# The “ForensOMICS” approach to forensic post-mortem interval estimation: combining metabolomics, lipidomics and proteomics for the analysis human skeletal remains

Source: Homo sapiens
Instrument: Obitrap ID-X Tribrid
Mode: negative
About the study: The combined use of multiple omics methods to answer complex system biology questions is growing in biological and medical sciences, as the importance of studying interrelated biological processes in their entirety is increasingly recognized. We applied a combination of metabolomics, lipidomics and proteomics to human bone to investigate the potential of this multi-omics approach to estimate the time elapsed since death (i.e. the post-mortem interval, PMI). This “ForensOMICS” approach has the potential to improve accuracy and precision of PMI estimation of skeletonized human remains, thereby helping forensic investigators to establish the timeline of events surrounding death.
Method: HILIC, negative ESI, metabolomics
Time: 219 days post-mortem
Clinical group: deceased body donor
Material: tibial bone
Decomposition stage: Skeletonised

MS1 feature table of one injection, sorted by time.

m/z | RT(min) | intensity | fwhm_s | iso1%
463.091 | 2.02 | 4.7e4 | 14 | -
524.248 | 2.02 | 4.5e4 | 6 | -
373.201 | 2.02 | 4.4e4 | 8 | -
653.084 | 2.02 | 4.3e4 | 6 | -
627.500 | 2.02 | 4.1e4 | 7 | -
456.342 | 2.02 | 4.0e4 | 8 | -
531.329 | 2.02 | 3.9e4 | 11 | -
417.209 | 2.02 | 3.6e4 | 3 | -
355.284 | 2.02 | 3.3e4 | 13 | -
747.122 | 2.02 | 3.1e4 | 5 | -
424.175 | 2.02 | 3.0e4 | 5 | -
679.404 | 2.02 | 3.0e4 | 4 | -
808.517 | 2.02 | 2.8e4 | 3 | -
814.506 | 2.03 | 1.2e5 | 6 | 44
489.182 | 2.03 | 6.1e4 | 4 | -
796.450 | 2.03 | 5.4e4 | 7 | -
445.082 | 2.03 | 4.3e4 | 6 | -
499.070 | 2.03 | 3.7e4 | 4 | -
365.144 | 2.04 | 1.3e5 | 5 | 26
630.369 | 2.04 | 7.8e4 | 9 | 45
483.272 | 2.04 | 4.7e4 | 11 | -
585.340 | 2.04 | 3.6e4 | 5 | -
545.313 | 2.04 | 3.2e4 | 14 | -
654.085 | 2.04 | 2.9e4 | 3 | -
1074.721 | 2.05 | 1.6e5 | 4 | 57
366.133 | 2.05 | 1.0e5 | 12 | -
381.245 | 2.05 | 6.8e4 | 7 | -
629.516 | 2.05 | 5.3e4 | 14 | -
599.318 | 2.05 | 4.3e4 | 6 | -
475.268 | 2.06 | 1.4e5 | 6 | 28
1122.721 | 2.06 | 1.3e5 | 3 | 100
353.214 | 2.06 | 9.4e4 | 14 | -
867.532 | 2.06 | 6.3e4 | 6 | 64
425.254 | 2.06 | 6.0e4 | 7 | -
596.999 | 2.06 | 5.9e4 | 6 | -
928.445 | 2.06 | 5.2e4 | 5 | -
715.438 | 2.06 | 4.7e4 | 8 | -
919.640 | 2.06 | 4.6e4 | 3 | -
632.000 | 2.06 | 4.5e4 | 3 | -
1103.755 | 2.06 | 4.5e4 | 5 | -
709.473 | 2.06 | 4.0e4 | 6 | -
1040.738 | 2.06 | 3.8e4 | 3 | -
584.364 | 2.06 | 3.8e4 | 9 | -
707.182 | 2.06 | 3.0e4 | 3 | -
451.340 | 2.06 | 2.9e4 | 5 | -
689.391 | 2.06 | 2.8e4 | 26 | -
1054.751 | 2.07 | 7.7e4 | 4 | -
1088.737 | 2.07 | 7.5e4 | 4 | 85
598.394 | 2.07 | 4.2e4 | 10 | -
669.431 | 2.07 | 4.2e4 | 6 | -
792.521 | 2.07 | 3.6e4 | 6 | -
447.310 | 2.07 | 2.9e4 | 14 | -
658.331 | 2.07 | 2.8e4 | 4 | -
503.220 | 2.08 | 5.1e4 | 6 | -
509.287 | 2.08 | 4.5e4 | 7 | -
690.426 | 2.08 | 3.9e4 | 7 | -
862.441 | 2.08 | 3.8e4 | 5 | -
469.281 | 2.08 | 3.1e4 | 6 | -
743.601 | 2.08 | 3.1e4 | 9 | -
369.299 | 2.08 | 3.0e4 | 11 | -
831.529 | 2.09 | 1.2e5 | 5 | -
631.531 | 2.09 | 1.0e5 | 9 | 38
449.327 | 2.09 | 6.5e4 | 7 | -
363.219 | 2.09 | 6.0e4 | 5 | -
696.433 | 2.09 | 5.4e4 | 5 | -
589.445 | 2.09 | 5.4e4 | 6 | -
745.617 | 2.09 | 5.0e4 | 9 | 64
1102.752 | 2.09 | 4.9e4 | 5 | -
571.206 | 2.09 | 4.8e4 | 7 | -
616.013 | 2.09 | 3.8e4 | 7 | -
805.554 | 2.09 | 3.7e4 | 4 | -
639.194 | 2.09 | 3.6e4 | 7 | -
445.294 | 2.09 | 3.1e4 | 10 | -
553.125 | 2.09 | 3.0e4 | 3 | -
609.472 | 2.09 | 2.8e4 | 20 | -
499.204 | 2.10 | 7.6e4 | 6 | 31
1068.767 | 2.10 | 7.1e4 | 3 | -
581.047 | 2.10 | 4.7e4 | 17 | 52
1034.779 | 2.10 | 4.0e4 | 5 | -
642.004 | 2.10 | 3.9e4 | 3 | -
484.308 | 2.10 | 3.7e4 | 10 | -
603.500 | 2.10 | 3.3e4 | 5 | -
833.547 | 2.11 | 1.1e5 | 6 | -
424.247 | 2.11 | 9.5e4 | 8 | -
1066.993 | 2.11 | 9.2e4 | 6 | -
830.456 | 2.11 | 4.6e4 | 5 | -
888.545 | 2.11 | 4.0e4 | 5 | -
688.387 | 2.11 | 3.4e4 | 4 | -
1020.765 | 2.11 | 3.4e4 | 4 | -
509.176 | 2.11 | 2.9e4 | 7 | -
435.232 | 2.12 | 1.2e5 | 8 | -
499.435 | 2.12 | 5.4e4 | 9 | -
906.519 | 2.12 | 4.8e4 | 7 | -
461.325 | 2.12 | 3.7e4 | 10 | -
714.467 | 2.12 | 3.6e4 | 7 | -
1046.781 | 2.12 | 3.5e4 | 5 | -
723.489 | 2.13 | 5.3e4 | 8 | -
1069.771 | 2.13 | 4.4e4 | 5 | -
713.466 | 2.13 | 4.1e4 | 9 | -
725.504 | 2.14 | 1.4e5 | 5 | 51
